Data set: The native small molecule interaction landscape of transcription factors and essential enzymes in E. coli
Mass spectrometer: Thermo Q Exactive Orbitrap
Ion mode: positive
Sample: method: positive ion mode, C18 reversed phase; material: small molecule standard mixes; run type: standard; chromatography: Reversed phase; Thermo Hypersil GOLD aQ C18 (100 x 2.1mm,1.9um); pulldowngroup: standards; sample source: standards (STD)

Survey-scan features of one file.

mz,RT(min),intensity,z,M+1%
362.926,5.93,6.6e4,-,-
315.162,5.93,5.5e4,-,-
259.242,5.93,5.1e4,-,-
251.237,5.93,4.6e4,-,-
287.237,5.93,3.7e4,-,-
183.080,5.93,2.5e4,-,-
331.320,5.93,2.5e4,-,-
435.346,5.93,2.4e4,-,-
281.295,5.95,5.0e4,-,-
313.077,5.96,2.5e5,-,-
300.061,5.96,2.0e5,-,-
225.043,5.96,1.8e5,-,-
298.081,5.96,1.5e5,-,-
301.059,5.96,1.4e5,-,-
297.046,5.96,1.2e5,-,-
241.038,5.96,8.7e4,-,-
312.290,5.96,7.6e4,-,-
239.059,5.96,7.3e4,-,-
282.050,5.96,6.0e4,-,-
224.063,5.96,5.1e4,-,-
441.052,5.96,4.6e4,-,-
421.331,5.96,4.0e4,-,-
225.060,5.96,3.6e4,-,-
445.120,5.98,1.6e5,1,38
278.246,5.98,1.3e5,-,-
404.159,5.98,7.7e4,-,-
429.089,5.98,5.6e4,-,-
239.076,5.98,5.0e4,-,-
197.081,5.98,3.2e4,-,-
395.315,5.98,2.8e4,-,-
353.341,6.00,1.9e5,1,23
375.324,6.00,5.4e4,-,-
299.295,6.00,2.9e4,-,-
245.099,6.00,2.4e4,-,-
353.286,6.02,1.2e5,1,23
427.305,6.02,5.9e4,-,-
372.301,6.02,2.6e4,-,-
286.310,6.03,7.6e4,-,-
381.206,6.05,1.9e5,-,-
282.221,6.05,5.4e4,-,-
285.221,6.05,3.9e4,-,-
970.552,6.07,6.8e4,-,-
405.335,6.07,6.1e4,-,-
433.331,6.07,5.7e4,-,-
424.310,6.07,5.1e4,-,-
415.320,6.07,4.8e4,-,-
397.368,6.07,3.8e4,-,-
461.202,6.07,3.3e4,-,-
333.278,6.09,3.7e4,-,-
392.345,6.11,3.9e4,-,-
633.453,6.11,3.4e4,-,-
247.169,6.11,3.2e4,-,-
351.251,6.12,1.3e5,-,-
270.279,6.12,1.3e5,-,-
397.273,6.12,9.5e4,-,-
760.578,6.12,5.7e4,-,-
362.326,6.12,4.5e4,-,-
689.568,6.12,4.2e4,-,-
377.340,6.12,4.1e4,-,-
383.206,6.12,4.1e4,-,-
411.290,6.12,3.7e4,-,-
165.164,6.12,3.5e4,-,-
266.256,6.12,3.4e4,-,-
201.073,6.12,3.4e4,-,-
245.226,6.12,3.3e4,-,-
684.613,6.14,2.0e5,1,47
672.525,6.14,1.9e5,1,34
415.236,6.14,1.7e5,-,-
378.266,6.14,1.5e5,-,-
429.213,6.14,1.4e5,-,-
367.226,6.14,1.3e5,-,-
373.311,6.14,1.2e5,-,-
393.278,6.14,1.1e5,-,-
435.345,6.14,1.0e5,-,-
716.552,6.14,1.0e5,1,38
435.204,6.14,9.8e4,-,-
529.177,6.14,9.7e4,-,-
159.699,6.14,9.3e4,-,-
545.402,6.14,9.2e4,-,-
423.269,6.14,8.9e4,-,-
388.322,6.14,8.8e4,-,-
221.226,6.14,8.6e4,-,-
444.217,6.14,8.0e4,-,-
531.134,6.14,7.9e4,-,-
337.292,6.14,7.3e4,-,-
453.191,6.14,7.3e4,-,-
430.212,6.14,7.2e4,-,-
423.383,6.14,6.9e4,-,-
413.198,6.14,6.6e4,-,-
458.233,6.14,5.3e4,-,-
683.616,6.14,5.3e4,-,-
273.221,6.14,4.9e4,-,-
192.979,6.14,4.8e4,-,-
367.245,6.14,4.4e4,-,-
391.320,6.14,3.2e4,-,-
413.324,6.16,2.1e5,1,25
501.376,6.16,1.7e5,1,27
369.298,6.16,1.7e5,1,32
435.368,6.16,9.4e4,-,-
589.428,6.16,5.8e4,-,-
